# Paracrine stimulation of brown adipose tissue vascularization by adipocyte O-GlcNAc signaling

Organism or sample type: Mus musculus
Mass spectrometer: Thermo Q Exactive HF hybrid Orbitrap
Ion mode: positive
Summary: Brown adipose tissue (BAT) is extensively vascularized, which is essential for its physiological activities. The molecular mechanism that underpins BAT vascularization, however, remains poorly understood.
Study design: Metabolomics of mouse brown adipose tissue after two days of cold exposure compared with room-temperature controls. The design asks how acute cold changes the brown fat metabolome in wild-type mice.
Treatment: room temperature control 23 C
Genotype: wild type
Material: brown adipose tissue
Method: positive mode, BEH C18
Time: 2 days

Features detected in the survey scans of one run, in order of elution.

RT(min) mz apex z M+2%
8.10 309.2062 6.0e5 - -
8.10 338.2074 3.0e5 - -
8.11 237.1461 3.5e5 - -
8.11 87.0806 3.2e6 - -
8.11 132.9832 5.4e5 - -
8.12 143.9592 3.1e6 - -
8.12 125.9864 1.8e6 - -
8.12 145.9546 1.2e6 - -
8.12 270.2428 9.3e5 - -
8.12 292.2244 4.6e5 - -
8.13 79.5590 3.2e6 - -
8.13 134.1177 2.0e6 - -
8.13 98.9615 1.4e6 - -
8.13 100.9569 6.2e5 - -
8.13 268.2272 4.5e5 - -
8.13 332.2197 4.1e5 - -
8.13 310.2380 3.2e5 - -
8.13 140.9959 2.9e5 - -
8.14 346.3316 1.7e6 1 -
8.14 449.1961 5.6e5 - -
8.14 459.1936 5.3e5 - -
8.14 461.1941 4.5e5 - -
8.14 100.0739 3.0e5 - -
8.15 657.4593 3.9e6 1 8
8.15 79.5598 3.8e6 - -
8.15 358.2345 2.7e6 1 -
8.15 434.2209 2.5e6 1 -
8.15 356.1978 2.4e6 1 10
8.15 339.2206 1.7e6 - -
8.15 100.0750 1.5e6 - -
8.15 112.0750 1.3e6 - -
8.15 450.1933 1.3e6 1 91
8.15 381.2505 1.2e6 1 -
8.15 79.8099 9.8e5 - -
8.15 356.2763 8.8e5 - -
8.15 420.2050 8.4e5 1 -
8.15 85.0546 7.6e5 - -
8.15 402.1944 7.5e5 1 -
8.15 418.2433 7.4e5 - -
8.15 79.8107 7.1e5 - -
